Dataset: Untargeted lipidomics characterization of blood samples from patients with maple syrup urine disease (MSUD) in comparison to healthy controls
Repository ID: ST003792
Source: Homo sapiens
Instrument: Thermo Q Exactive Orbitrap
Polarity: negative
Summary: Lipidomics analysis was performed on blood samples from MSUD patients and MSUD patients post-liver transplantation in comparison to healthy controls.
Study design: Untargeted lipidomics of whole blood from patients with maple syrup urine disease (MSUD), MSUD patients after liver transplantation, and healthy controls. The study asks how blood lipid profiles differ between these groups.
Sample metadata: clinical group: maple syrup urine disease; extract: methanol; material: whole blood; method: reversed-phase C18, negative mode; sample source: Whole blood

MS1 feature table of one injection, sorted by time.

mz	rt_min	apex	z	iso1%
477.359	2.58	8.2e4	1	31
658.490	2.58	6.7e4	1	43
361.296	2.58	6.4e4	-	-
727.455	2.58	4.3e4	1	62
404.268	2.58	3.4e4	-	-
893.540	2.59	6.7e4	1	48
483.362	2.59	4.2e4	-	-
282.244	2.59	3.6e4	-	-
493.354	2.59	3.5e4	-	-
617.477	2.59	2.4e4	-	-
646.409	2.59	2.0e4	-	-
311.223	2.59	1.7e4	-	-
501.395	2.60	8.9e4	1	34
381.338	2.60	3.9e4	-	-
849.510	2.60	3.5e4	-	-
433.332	2.60	3.4e4	-	-
888.560	2.61	2.0e5	1	43
441.395	2.61	7.3e4	-	-
1190.585	2.61	5.2e4	1	78
877.508	2.61	3.6e4	-	-
465.009	2.61	2.4e4	-	-
871.499	2.61	2.0e4	-	-
158.126	2.61	1.9e4	-	-
866.519	2.61	2.0e5	1	47
803.492	2.61	1.3e5	-	-
894.607	2.61	3.1e4	-	-
403.307	2.61	2.7e4	-	-
792.482	2.61	2.3e4	-	-
516.346	2.61	2.1e4	-	-
221.121	2.61	1.8e4	-	-
427.054	2.61	1.5e4	-	-
415.322	2.62	1.6e5	1	32
357.280	2.62	1.3e5	1	29
473.283	2.62	7.1e4	-	-
423.385	2.62	5.5e4	-	-
463.012	2.62	3.6e4	-	-
429.051	2.62	2.4e4	-	-
808.477	2.62	2.1e4	-	-
847.495	2.62	2.0e4	-	-
801.475	2.62	2.0e4	-	-
917.540	2.63	1.7e5	1	50
932.587	2.63	8.9e4	1	46
728.895	2.63	6.2e4	-	-
729.900	2.63	5.2e4	-	-
1063.529	2.63	4.8e4	-	-
864.500	2.63	4.6e4	-	-
914.576	2.63	4.4e4	1	59
697.490	2.63	4.2e4	-	-
782.498	2.63	3.5e4	-	-
569.479	2.63	2.9e4	-	-
912.562	2.63	2.7e4	-	-
757.486	2.63	2.6e4	-	-
618.414	2.64	1.1e5	1	32
841.543	2.64	7.6e4	-	-
892.590	2.64	5.4e4	-	-
386.328	2.64	4.8e4	-	-
451.343	2.64	3.2e4	-	-
903.464	2.65	1.5e5	2	99
508.340	2.65	7.1e4	-	-
242.176	2.65	5.4e4	-	-
409.369	2.65	4.8e4	-	-
798.492	2.65	3.6e4	-	-
550.352	2.65	3.0e4	-	-
478.330	2.65	2.9e4	-	-
479.374	2.66	1.6e5	1	32
810.493	2.66	1.5e5	1	47
731.488	2.66	1.3e5	1	44
856.534	2.66	1.2e5	1	41
527.395	2.66	6.3e4	-	-
834.550	2.66	5.8e4	1	57
930.570	2.66	5.4e4	1	69
839.527	2.66	4.8e4	-	-
421.369	2.66	3.6e4	-	-
161.099	2.66	3.1e4	-	-
197.117	2.66	2.4e4	-	-
822.493	2.66	2.3e4	-	-
865.504	2.66	2.3e4	-	-
425.276	2.67	1.4e5	-	-
840.540	2.67	1.4e5	-	-
687.461	2.67	1.3e5	1	38
295.207	2.67	1.0e5	-	-
784.477	2.67	9.7e4	-	-
768.482	2.67	9.2e4	1	48
539.504	2.67	8.9e4	-	-
1010.565	2.67	8.0e4	-	-
259.119	2.67	5.2e4	-	-
273.098	2.67	4.5e4	-	-
236.977	2.67	3.7e4	-	-
899.650	2.67	3.6e4	-	-
257.139	2.67	3.5e4	-	-
200.173	2.67	3.2e4	-	-
417.211	2.67	3.0e4	-	-
213.113	2.67	3.0e4	-	-
477.395	2.67	2.7e4	-	-
474.221	2.67	2.7e4	-	-
155.070	2.67	2.6e4	-	-
672.188	2.67	2.6e4	-	-
255.124	2.67	2.3e4	-	-
245.139	2.67	2.3e4	-	-
381.241	2.68	2.0e5	-	-
351.251	2.68	1.6e5	-	-
159.974	2.68	1.4e5	-	-
463.346	2.68	1.4e5	1	38
200.133	2.68	1.2e5	-	-
343.285	2.68	1.2e5	-	-
589.469	2.68	1.1e5	1	29
383.189	2.68	1.1e5	-	-
757.657	2.68	1.1e5	1	46
168.988	2.68	9.9e4	-	-
329.270	2.68	9.8e4	-	-
447.271	2.68	9.3e4	-	-
579.390	2.68	8.6e4	-	-
379.252	2.68	8.0e4	-	-
185.117	2.68	7.7e4	-	-
435.347	2.68	7.5e4	-	-
445.371	2.68	6.8e4	-	-
755.484	2.68	5.2e4	-	-
579.499	2.68	5.2e4	1	39
441.253	2.68	4.8e4	-	-
471.263	2.68	4.1e4	-	-
199.097	2.68	3.9e4	-	-
187.060	2.68	3.9e4	-	-
145.086	2.68	3.3e4	-	-
129.018	2.68	3.2e4	-	-
775.528	2.68	3.0e4	-	-
429.213	2.68	2.9e4	-	-
211.097	2.68	2.4e4	-	-
185.111	2.68	2.2e4	-	-
794.498	2.69	1.8e5	1	52
846.550	2.69	1.7e5	1	64
838.524	2.69	1.1e5	-	-
756.483	2.69	8.8e4	-	-
858.549	2.69	8.7e4	1	50
477.358	2.69	8.5e4	-	-
862.581	2.69	6.3e4	-	-
896.566	2.69	5.0e4	1	55
212.979	2.69	4.0e4	-	-
283.029	2.69	3.3e4	-	-
307.194	2.69	3.0e4	-	-
241.144	2.69	2.9e4	-	-
497.167	2.69	2.7e4	-	-
215.128	2.69	2.5e4	-	-
313.079	2.71	2.1e5	-	-
730.467	2.71	9.3e4	-	-
918.607	2.71	7.7e4	-	-
820.515	2.71	6.0e4	-	-
685.445	2.71	5.6e4	-	-
503.411	2.71	5.5e4	1	44
529.426	2.71	4.8e4	-	-
686.448	2.71	4.6e4	-	-
540.272	2.71	1.0e5	-	-
639.576	2.71	1.0e5	-	-
551.468	2.71	9.4e4	1	36
391.284	2.71	7.5e4	1	36
641.572	2.71	7.1e4	1	44
407.265	2.71	6.7e4	-	-
744.482	2.71	4.0e4	-	-
277.184	2.71	3.7e4	-	-
361.278	2.71	3.3e4	-	-
738.474	2.71	3.1e4	-	-
139.006	2.71	2.6e4	-	-
301.129	2.71	2.5e4	-	-
529.390	2.71	2.3e4	-	-
750.472	2.71	2.2e4	-	-
403.264	2.72	1.3e5	1	40
470.261	2.72	1.2e5	-	-
802.525	2.72	1.2e5	-	-
848.508	2.72	1.1e5	1	50
185.081	2.72	6.1e4	-	-
403.307	2.72	5.6e4	-	-
146.965	2.72	5.6e4	-	-
443.242	2.72	5.3e4	-	-
622.446	2.72	5.2e4	-	-
451.379	2.72	4.9e4	-	-
459.348	2.72	4.8e4	-	-
712.462	2.72	3.1e4	-	-
612.449	2.72	3.0e4	-	-
569.406	2.72	2.7e4	-	-
623.526	2.72	2.5e4	-	-
194.905	2.72	2.4e4	-	-
877.546	2.72	2.4e4	-	-
191.107	2.72	2.2e4	-	-
343.212	2.72	2.2e4	-	-
323.169	2.72	1.9e4	-	-
505.426	2.72	1.9e4	-	-
315.145	2.72	1.9e4	-	-
842.555	2.73	1.7e5	1	55
549.453	2.73	1.5e5	1	40
1123.675	2.73	1.4e5	1	58
871.554	2.73	1.1e5	-	-
725.521	2.73	6.7e4	-	-
555.442	2.73	6.6e4	1	36
534.356	2.73	6.0e4	-	-
821.516	2.73	3.6e4	-	-
202.029	2.73	2.6e4	-	-
492.346	2.74	1.9e5	1	26
456.239	2.74	1.8e5	2	46
937.485	2.74	7.5e4	-	-
899.531	2.74	6.6e4	1	42
766.476	2.74	5.6e4	-	-
